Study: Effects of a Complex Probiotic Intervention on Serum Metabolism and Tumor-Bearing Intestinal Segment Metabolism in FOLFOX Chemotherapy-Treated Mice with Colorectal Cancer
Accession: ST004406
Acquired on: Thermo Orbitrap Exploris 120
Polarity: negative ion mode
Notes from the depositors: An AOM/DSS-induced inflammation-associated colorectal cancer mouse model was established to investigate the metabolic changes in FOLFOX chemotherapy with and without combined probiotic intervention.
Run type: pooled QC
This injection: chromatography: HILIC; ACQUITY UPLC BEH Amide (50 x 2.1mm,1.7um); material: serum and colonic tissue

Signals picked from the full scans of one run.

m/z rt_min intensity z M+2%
173.118 0.90 4.8e5 - -
290.142 0.90 3.5e5 - -
301.091 0.90 3.5e5 - -
417.025 0.90 2.2e5 - -
345.093 0.90 2.2e5 - -
287.185 0.90 1.9e5 - -
208.028 0.90 1.8e5 - -
887.555 0.90 1.6e5 - -
434.990 0.90 1.3e5 - -
948.581 0.90 1.0e5 - -
831.500 0.91 2.6e5 - -
138.019 0.91 2.0e5 - -
254.989 0.91 1.5e5 - -
116.043 0.91 1.3e5 - -
956.604 0.92 2.1e6 1 24
237.060 0.92 1.8e6 1 -
391.284 0.92 1.5e6 1 -
885.540 0.92 1.1e6 - -
323.002 0.92 7.6e5 - -
210.043 0.92 5.1e5 - -
1002.589 0.92 4.1e5 1 31
569.331 0.92 4.1e5 - -
527.048 0.92 3.9e5 - -
479.299 0.92 3.7e5 - -
980.603 0.92 3.2e5 1 -
294.929 0.92 2.7e5 - -
287.961 0.92 2.2e5 - -
377.195 0.92 1.3e5 - -
377.052 0.92 1.2e5 - -
1174.611 0.92 1.0e5 - -
154.025 0.93 1.8e6 - -
653.045 0.93 1.6e6 1 11
637.071 0.93 1.2e6 1 -
518.002 0.93 8.9e5 1 -
279.034 0.93 8.2e5 - -
502.028 0.93 6.0e5 - -
669.019 0.93 5.5e5 - -
1006.620 0.93 5.5e5 1 -
930.591 0.93 5.4e5 1 -
285.963 0.93 5.3e5 - -
297.982 0.93 4.9e5 - -
543.022 0.93 4.8e5 - -
139.001 0.93 4.6e5 - -
533.976 0.93 4.4e5 - -
978.588 0.93 3.9e5 1 -
205.159 0.93 3.9e5 - -
335.078 0.93 3.1e5 - -
902.544 0.93 3.0e5 - -
1030.619 0.93 2.6e5 - -
186.987 0.93 2.4e5 - -
1009.705 0.93 2.3e5 1 -
127.014 0.93 2.3e5 - -
456.990 0.93 1.9e5 - -
899.596 0.93 1.9e5 - -
873.065 0.93 1.6e5 - -
558.996 0.93 1.5e5 - -
98.170 0.93 1.4e5 - -
87.030 0.93 1.4e5 - -
349.057 0.93 1.3e5 - -
383.014 0.93 1.3e5 - -
1067.602 0.93 1.3e5 - -
602.979 0.93 1.2e5 - -
1007.689 0.93 1.2e5 - -
392.005 0.93 1.1e5 - -
411.038 0.93 1.1e5 - -
578.376 0.93 1.0e5 - -
375.078 0.93 9.9e4 - -
517.255 0.93 9.8e4 - -
282.008 0.94 1.6e6 1 -
617.271 0.94 6.9e5 - -
483.271 0.94 3.9e5 - -
121.999 0.94 3.6e5 - -
897.531 0.94 2.0e5 - -
440.060 0.94 1.9e5 - -
355.019 0.94 1.8e5 - -
618.953 0.94 1.4e5 - -
126.019 0.94 1.4e5 - -
738.023 0.94 1.4e5 - -
753.996 0.94 1.4e5 - -
186.055 0.94 1.3e5 - -
296.955 0.94 1.2e5 - -
194.045 0.96 2.4e5 - -
314.063 0.96 2.0e5 - -
641.088 0.96 1.8e5 - -
335.151 0.96 1.8e5 - -
87.015 0.96 1.7e5 - -
324.064 0.96 1.7e5 - -
192.051 0.96 1.7e5 - -
591.351 0.96 1.4e5 - -
350.088 0.96 1.1e5 - -
172.040 0.96 1.1e5 - -
265.147 0.96 8.2e4 - -
281.088 0.97 3.8e5 - -
900.593 0.97 1.7e5 - -
162.982 0.97 1.4e5 - -
382.959 0.97 1.1e5 - -
183.015 0.97 1.1e5 - -
382.113 0.98 4.2e5 - -
861.543 0.98 2.0e5 - -
114.936 0.98 1.6e5 - -
206.048 0.98 1.3e5 - -
777.456 0.98 1.2e5 - -
833.513 0.98 1.2e5 - -
903.554 0.98 1.2e5 - -
716.520 0.98 7.9e4 - -
618.274 0.99 2.8e5 - -
345.118 0.99 2.8e5 - -
822.522 0.99 2.4e5 - -
290.087 0.99 1.7e5 - -
171.051 0.99 1.4e5 - -
179.996 0.99 8.9e4 - -
98.282 0.99 7.8e4 - -
202.071 1.00 9.4e5 - -
424.086 1.00 3.2e5 - -
337.075 1.00 1.8e5 - -
237.123 1.00 1.4e5 - -
514.322 1.00 1.4e5 - -
583.223 1.00 1.4e5 - -
238.047 1.00 1.3e5 - -
927.613 1.00 1.3e5 - -
832.503 1.00 1.2e5 - -
989.657 1.00 1.1e5 - -
262.092 1.00 1.1e5 - -
157.123 1.00 9.7e4 - -
201.132 1.00 9.5e4 - -
852.536 1.00 8.4e4 - -
125.024 1.01 3.8e5 - -
149.027 1.01 3.1e5 - -
445.206 1.01 3.0e5 - -
751.489 1.01 1.7e5 - -
265.066 1.01 1.7e5 - -
683.098 1.01 1.3e5 - -
88.004 1.01 1.2e5 - -
198.113 1.01 1.2e5 - -
383.290 1.01 1.1e5 - -
319.226 1.01 8.9e4 - -
383.116 1.01 8.9e4 - -
76.970 1.01 8.8e4 - -
577.372 1.02 2.5e5 - -
341.109 1.02 1.5e5 - -
448.181 1.02 1.4e5 - -
914.550 1.02 1.3e5 - -
221.066 1.02 1.2e5 - -
226.047 1.02 1.2e5 - -
297.242 1.02 1.1e5 - -
961.624 1.02 1.1e5 - -
380.086 1.02 1.0e5 - -
165.040 1.02 1.0e5 - -
88.040 1.02 8.4e4 - -
901.540 1.03 5.7e5 - -
859.530 1.03 5.5e5 1 -
869.518 1.03 2.2e5 - -
823.526 1.03 1.6e5 - -
130.022 1.03 1.5e5 - -
593.271 1.03 1.3e5 - -
963.636 1.03 9.8e4 - -
135.045 1.03 8.1e4 - -
217.002 1.04 1.6e6 1 -
267.107 1.04 7.5e5 1 -
137.986 1.04 6.7e5 - -
363.216 1.04 5.9e5 1 -
168.033 1.04 5.5e5 - -
886.545 1.04 4.3e5 - -
201.025 1.04 3.9e5 - -
896.528 1.04 3.9e5 - -
199.058 1.04 2.5e5 - -
872.687 1.04 2.3e5 1 -
227.053 1.04 2.2e5 - -
147.066 1.04 2.0e5 - -
480.307 1.04 1.6e5 - -
793.498 1.04 1.5e5 1 -
191.082 1.04 1.5e5 - -
143.991 1.04 1.4e5 - -
114.935 1.04 1.3e5 - -
916.564 1.04 9.0e4 - -
143.034 1.04 9.0e4 - -
430.207 1.04 8.4e4 - -
295.102 1.06 8.5e5 1 -
235.973 1.06 4.8e5 - -
137.035 1.06 3.7e5 - -
242.069 1.06 3.7e5 - -
286.068 1.06 2.1e5 - -
310.113 1.06 2.0e5 - -
337.235 1.06 1.7e5 - -
461.310 1.06 1.1e5 - -
308.116 1.06 1.0e5 - -
331.190 1.06 9.8e4 - -
114.019 1.06 8.7e4 - -
862.547 1.06 8.4e4 - -
541.261 1.06 8.4e4 - -
156.990 1.07 1.3e6 - -
240.035 1.07 1.0e6 - -
478.292 1.07 1.8e5 - -
145.050 1.07 1.7e5 - -
907.531 1.07 1.6e5 - -
253.070 1.07 1.4e5 - -
965.534 1.07 1.3e5 - -
193.050 1.07 1.3e5 - -
223.019 1.07 1.2e5 - -
838.520 1.07 1.1e5 - -
